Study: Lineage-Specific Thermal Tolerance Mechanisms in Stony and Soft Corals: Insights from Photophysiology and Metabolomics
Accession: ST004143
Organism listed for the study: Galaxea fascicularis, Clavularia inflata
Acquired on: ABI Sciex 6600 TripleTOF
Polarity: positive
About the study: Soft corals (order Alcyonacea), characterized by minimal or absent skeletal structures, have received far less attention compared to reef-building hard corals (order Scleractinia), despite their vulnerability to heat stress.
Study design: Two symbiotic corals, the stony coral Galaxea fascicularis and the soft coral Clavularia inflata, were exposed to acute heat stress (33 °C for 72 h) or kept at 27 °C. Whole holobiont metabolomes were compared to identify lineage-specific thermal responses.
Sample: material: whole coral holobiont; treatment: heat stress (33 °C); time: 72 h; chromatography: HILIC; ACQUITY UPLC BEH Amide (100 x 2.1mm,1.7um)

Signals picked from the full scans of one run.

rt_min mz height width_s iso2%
5.22 99.067 1.7e6 13 -
5.22 160.083 1.7e6 3 -
5.22 100.039 8.5e5 3 -
5.23 126.077 7.7e6 19 -
5.23 125.082 3.2e6 26 -
5.23 177.076 3.1e6 35 -
5.23 190.107 2.9e6 5 -
5.23 120.056 2.5e6 17 -
5.23 164.093 2.0e6 37 -
5.23 322.990 1.4e6 6 -
5.23 200.093 1.3e6 30 -
5.23 285.144 1.1e6 15 -
5.23 151.035 1.0e6 5 -
5.23 172.133 8.3e5 4 -
5.24 160.088 9.9e6 7 -
5.24 114.091 9.3e6 15 -
5.24 160.090 8.9e6 5 -
5.24 118.086 8.6e6 12 -
5.24 88.076 8.4e6 5 -
5.24 165.058 6.9e6 3 -
5.24 98.071 6.9e6 14 -
5.24 212.128 6.2e6 5 -
5.24 99.055 5.6e6 3 -
5.24 124.087 4.4e6 72 -
5.24 111.067 4.0e6 50 -
5.24 112.062 3.8e6 16 -
5.24 105.110 3.2e6 15 -
5.24 95.060 2.8e6 27 -
5.24 113.071 2.0e6 7 -
5.24 100.112 1.9e6 7 -
5.24 144.066 1.5e6 17 -
5.24 137.082 1.4e6 34 -
5.24 201.123 1.3e6 5 -
5.24 127.073 1.3e6 45 -
5.24 420.149 1.2e6 3 -
5.24 130.061 1.0e6 12 -
5.24 204.087 8.6e5 5 -
5.25 111.055 3.1e6 20 -
5.25 160.111 1.8e6 5 -
5.25 85.051 1.5e6 18 -
5.25 160.113 1.3e6 5 -
5.25 96.044 1.2e6 52 -
5.25 240.003 1.2e6 15 -
5.25 170.117 1.0e6 3 -
5.25 338.967 9.1e5 4 -
5.25 159.121 8.3e5 7 -
5.25 180.978 8.2e5 5 -
5.26 108.056 3.8e6 32 -
5.26 178.107 3.6e6 3 -
5.26 215.104 9.2e5 24 -
5.26 171.066 8.7e5 7 -
5.27 239.139 1.0e7 4 -
5.27 122.071 6.4e6 26 -
5.27 96.056 4.4e6 27 -
5.27 84.081 3.5e6 5 -
5.27 256.154 2.1e6 3 -
5.27 192.102 1.9e6 5 -
5.27 355.204 1.6e6 10 -
5.27 199.098 1.4e6 9 -
5.27 247.004 1.4e6 11 -
5.27 177.066 1.4e6 9 -
5.27 152.082 1.1e6 50 -
5.29 124.024 8.0e6 24 -
5.29 200.128 4.6e6 4 -
5.29 225.123 3.7e6 4 -
5.29 189.123 1.8e6 3 -
5.29 218.150 1.8e6 4 -
5.29 140.082 1.3e6 10 -
5.29 189.113 1.3e6 24 -
5.29 214.108 1.2e6 36 -
5.29 81.045 1.2e6 17 -
5.29 141.102 1.1e6 4 -
5.29 151.098 1.0e6 5 -
5.29 139.098 1.0e6 10 -
5.29 213.113 9.6e5 27 -
5.29 171.076 8.5e5 5 -
5.30 216.098 1.2e7 4 -
5.30 125.071 1.1e7 4 -
5.30 186.089 9.6e6 3 -
5.30 102.091 6.3e6 4 -
5.30 163.110 4.7e6 3 -
5.30 154.074 2.2e6 3 -
5.30 138.066 1.4e6 34 -
5.30 153.077 1.2e6 6 -
5.30 155.082 1.1e6 4 -
5.30 168.088 8.6e5 7 -
5.31 101.079 7.6e6 3 -
5.31 224.059 3.5e6 3 -
5.32 329.058 3.2e6 3 -
5.33 228.053 4.1e6 3 -
5.33 409.014 2.7e6 5 -
5.33 184.095 1.6e6 3 -
5.33 209.077 1.0e6 5 -
5.33 133.076 9.9e5 14 -
5.33 115.095 8.6e5 12 -
5.34 625.242 1.2e7 3 33
5.34 168.063 1.2e7 10 -
5.34 228.072 8.7e6 11 -
5.34 474.176 8.4e6 4 -
5.34 147.078 8.4e6 8 -
5.34 480.181 7.3e6 3 -
5.34 647.224 6.8e6 3 36
5.34 190.045 6.5e6 7 -
5.34 230.082 6.5e6 3 -
5.34 502.149 6.5e6 4 -
5.34 496.143 4.9e6 4 18
5.34 329.102 4.9e6 5 -
5.34 351.083 4.5e6 5 -
5.34 641.219 4.5e6 3 -
5.34 503.149 3.7e6 3 -
5.34 481.168 2.7e6 3 -
5.34 663.201 2.6e6 3 -
5.34 504.147 2.5e6 4 -
5.34 198.112 1.9e6 5 -
5.34 514.155 1.8e6 4 -
5.34 415.624 1.6e6 3 -
5.34 370.128 1.4e6 4 -
5.34 149.027 1.3e6 3 -
5.34 512.123 1.3e6 5 -
5.34 396.646 1.2e6 3 -
5.34 218.139 1.2e6 5 -
5.34 354.151 1.1e6 5 -
5.34 206.019 8.1e5 8 -
5.35 303.155 3.9e6 3 -
5.35 198.053 3.8e6 7 -
5.35 480.166 3.5e6 5 -
5.35 422.151 3.1e6 3 -
5.35 80.050 3.0e6 6 -
5.35 482.166 2.4e6 4 -
5.35 404.635 2.1e6 3 -
5.35 669.205 2.1e6 3 -
5.35 208.100 2.0e6 4 -
5.35 814.275 1.7e6 3 -
5.35 131.129 1.6e6 19 -
5.35 438.128 1.6e6 4 -
5.35 539.176 1.5e6 3 -
5.35 444.132 1.5e6 3 -
5.35 233.113 1.4e6 6 -
5.35 430.149 1.4e6 3 -
5.35 301.139 1.4e6 3 -
5.35 123.092 1.3e6 54 -
5.35 502.165 1.3e6 5 -
5.35 385.661 1.1e6 3 -
5.35 397.147 1.1e6 3 -
5.35 127.087 1.0e6 44 -
5.36 83.060 8.5e6 11 -
5.36 244.049 3.7e6 11 -
5.36 72.081 3.6e6 9 -
5.36 164.128 3.3e6 23 -
5.36 184.058 2.5e6 10 -
5.36 333.166 1.7e6 3 -
5.36 139.087 1.1e6 34 -
5.36 381.063 8.2e5 4 -
5.37 132.077 6.7e6 2 -
5.37 258.149 3.9e6 4 -
5.37 146.093 3.6e6 7 -
5.37 126.066 1.6e6 27 -
5.37 110.060 1.2e6 34 -
5.37 170.117 9.5e5 5 -
5.38 163.098 2.3e6 72 -
5.38 146.067 2.1e6 9 -
5.38 159.067 1.2e6 54 -
5.40 196.133 7.8e6 4 -
5.40 146.101 1.3e6 6 -
5.40 309.100 1.3e6 7 -
5.40 230.069 1.3e6 15 -
5.40 106.086 1.3e6 9 -
5.40 219.098 1.2e6 10 -
5.40 363.213 9.9e5 5 -
5.41 194.117 8.4e6 7 -
5.41 190.107 4.6e6 8 -
5.41 274.105 3.4e6 4 -
5.41 298.137 2.0e6 4 -
5.41 254.161 1.9e6 8 -
5.41 171.063 1.3e6 3 -
5.41 142.050 1.3e6 4 -
5.41 229.073 1.2e6 12 -
5.41 212.093 1.0e6 8 -
5.41 216.124 9.6e5 15 -
5.41 115.050 9.3e5 37 -
5.42 118.086 1.1e7 5 -
5.42 183.062 4.1e6 4 -
5.42 100.079 4.1e6 11 -
5.42 98.060 2.9e6 20 -
5.42 276.155 2.1e6 5 -
5.42 272.035 1.3e6 12 -
5.42 340.123 1.2e6 3 -
5.42 191.093 8.9e5 7 -
5.42 329.171 8.7e5 16 -
5.42 220.061 8.6e5 11 -
5.42 100.082 8.5e5 3 -
5.43 80.050 1.8e6 12 -
5.43 100.080 1.5e6 9 -
5.43 140.093 1.1e6 39 -
5.44 201.123 2.0e6 4 -
5.44 201.087 1.5e6 19 -
5.45 117.066 3.8e6 5 -
5.45 156.102 3.4e6 4 -
5.45 250.054 2.7e6 16 -
5.45 76.076 1.0e6 5 -
